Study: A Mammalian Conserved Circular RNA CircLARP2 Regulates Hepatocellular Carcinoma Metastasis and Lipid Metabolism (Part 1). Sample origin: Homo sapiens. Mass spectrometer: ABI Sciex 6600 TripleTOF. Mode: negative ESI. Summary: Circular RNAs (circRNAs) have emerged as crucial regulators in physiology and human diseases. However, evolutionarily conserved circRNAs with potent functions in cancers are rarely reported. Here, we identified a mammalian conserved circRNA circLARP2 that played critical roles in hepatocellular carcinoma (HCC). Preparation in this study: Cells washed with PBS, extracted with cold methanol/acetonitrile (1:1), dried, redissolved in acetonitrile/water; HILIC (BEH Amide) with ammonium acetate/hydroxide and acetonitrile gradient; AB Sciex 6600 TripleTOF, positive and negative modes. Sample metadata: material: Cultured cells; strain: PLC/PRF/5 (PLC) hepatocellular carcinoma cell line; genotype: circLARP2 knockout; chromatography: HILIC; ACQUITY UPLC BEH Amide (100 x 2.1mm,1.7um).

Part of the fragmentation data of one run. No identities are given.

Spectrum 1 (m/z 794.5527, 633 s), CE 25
281.250[100]
255.234[41]
744.556[37]
305.249[19]
303.234[17]
283.265[8]
119.947[3]
101.069[3]

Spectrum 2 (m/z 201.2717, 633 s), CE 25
90.531[100]
163.116[76]

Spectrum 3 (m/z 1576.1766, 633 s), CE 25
281.250[100]
756.573[50]
303.232[33]
745.572[30]
301.961[29]
216.749[28]
163.027[28]
105.716[27]
177.112[26]

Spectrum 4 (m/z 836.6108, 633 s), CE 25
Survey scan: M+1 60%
255.234[100]
776.582[34]
329.251[4]
538.357[4]
301.902[3]
520.345[3]

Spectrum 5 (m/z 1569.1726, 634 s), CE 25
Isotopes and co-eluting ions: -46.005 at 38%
281.250[100]
282.252[98]
746.567[62]
747.568[51]
283.255[50]
256.237[49]
255.234[46]
745.563[42]
748.575[36]
284.260[19]

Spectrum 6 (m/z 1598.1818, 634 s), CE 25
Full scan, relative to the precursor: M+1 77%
281.250[100]
778.577[69]
255.234[63]
305.249[58]
744.558[48]
301.949[38]
329.249[15]
282.255[14]
301.217[12]
256.237[11]

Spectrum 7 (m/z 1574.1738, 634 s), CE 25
281.249[100]
279.234[58]
744.559[44]
754.582[36]
305.249[25]
701.516[23]
128.011[19]
306.253[18]
918.334[16]
141.014[15]

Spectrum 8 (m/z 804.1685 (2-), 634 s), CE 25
281.250[100]
744.558[88]
255.234[38]
480.312[6]

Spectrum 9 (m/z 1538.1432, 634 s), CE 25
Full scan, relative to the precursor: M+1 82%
255.234[100]
281.250[64]
744.558[50]
718.542[44]
303.233[9]
282.253[6]
778.566[6]
717.576[6]
241.218[5]
716.594[5]

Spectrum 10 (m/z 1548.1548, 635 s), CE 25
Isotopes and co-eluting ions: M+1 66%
701.516[100]
281.249[98]
283.266[90]
419.259[70]
788.545[67]
279.234[45]
152.996[44]
744.564[37]
728.561[37]
78.958[31]

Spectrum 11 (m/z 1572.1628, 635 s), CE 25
305.250[100]
281.250[83]
752.564[82]
744.560[61]
255.234[26]
888.659[22]
162.632[21]
299.203[20]
270.028[19]
168.862[19]

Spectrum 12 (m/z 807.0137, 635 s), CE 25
282.253[100]
281.250[95]
746.565[56]
283.256[42]
255.234[39]
256.237[35]
257.240[13]
747.565[11]
745.566[5]
481.316[5]

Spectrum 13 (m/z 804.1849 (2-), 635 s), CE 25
281.250[100]
744.558[84]
255.234[38]
480.312[7]
253.219[2]

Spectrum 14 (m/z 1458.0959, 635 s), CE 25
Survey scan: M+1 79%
279.234[100]
698.516[51]
253.218[32]
436.286[9]
281.252[5]
418.276[3]
672.503[3]
1440.460[2]
100.920[2]
751.187[2]

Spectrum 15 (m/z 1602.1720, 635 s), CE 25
281.251[100]
782.580[52]
744.559[43]
255.234[34]
207.410[21]
287.220[20]
704.395[20]
229.055[20]
219.421[18]
97.812[17]

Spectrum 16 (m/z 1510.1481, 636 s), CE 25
329.249[100]
750.548[94]
303.234[76]
744.559[70]
281.250[69]
241.218[60]
690.548[56]
255.234[51]
304.240[23]
724.534[20]

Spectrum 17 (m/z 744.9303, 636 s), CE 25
281.250[100]
255.234[39]
282.253[10]
480.312[4]
256.237[3]
168.043[3]
253.218[3]

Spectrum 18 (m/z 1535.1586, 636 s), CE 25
281.250[100]
715.577[96]
329.249[66]
775.556[64]
303.235[24]
748.536[20]
714.549[19]
744.553[18]
255.234[18]
745.560[18]

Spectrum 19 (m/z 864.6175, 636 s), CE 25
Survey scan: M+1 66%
355.266[100]
804.594[62]
329.250[28]
283.264[19]
466.333[17]
311.275[16]
152.995[11]
419.259[10]
777.547[10]
78.958[8]

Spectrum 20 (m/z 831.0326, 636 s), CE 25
281.250[100]
770.574[18]
282.253[13]
771.577[8]
506.328[4]
168.043[3]

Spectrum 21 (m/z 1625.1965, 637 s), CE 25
281.248[100]
805.602[31]
779.588[24]
804.596[23]
282.251[21]
196.932[20]
355.266[20]
771.572[20]
1010.682[19]
129.616[18]

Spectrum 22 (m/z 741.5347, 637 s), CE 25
305.249[100]
306.253[83]
168.043[82]
255.235[44]
267.234[40]
279.233[35]
277.219[32]
280.237[31]
78.958[28]
278.221[28]

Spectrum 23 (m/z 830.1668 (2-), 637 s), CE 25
281.250[100]
770.574[63]
506.327[6]

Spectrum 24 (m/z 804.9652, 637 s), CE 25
281.250[100]
255.234[40]
744.558[26]
282.253[11]
745.562[9]
480.311[5]
253.218[4]
256.238[4]
168.043[3]

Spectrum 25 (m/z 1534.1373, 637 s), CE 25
329.249[100]
281.249[94]
748.535[88]
303.234[83]
774.538[29]
714.555[28]
282.254[26]
1227.859[22]
267.232[22]
744.565[21]

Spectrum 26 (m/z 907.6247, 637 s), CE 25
281.249[100]
847.614[87]
282.255[61]
255.234[52]
330.252[52]
358.286[48]
329.248[46]
357.279[44]
385.117[41]
309.286[37]

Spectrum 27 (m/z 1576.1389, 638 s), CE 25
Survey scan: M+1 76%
327.234[100]
790.543[89]
283.270[72]
480.311[16]
283.238[13]
281.250[10]
140.011[8]
78.958[7]
229.197[7]
702.521[6]

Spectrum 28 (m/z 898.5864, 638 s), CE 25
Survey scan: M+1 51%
112.985[100]
281.249[2]
421.144[2]

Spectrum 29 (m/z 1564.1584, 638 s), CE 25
281.250[100]
744.558[84]
255.234[37]
480.312[5]
253.218[5]
804.581[4]
745.564[3]
282.254[2]

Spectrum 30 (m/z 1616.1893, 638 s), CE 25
281.250[100]
770.574[54]
506.327[4]
830.595[2]
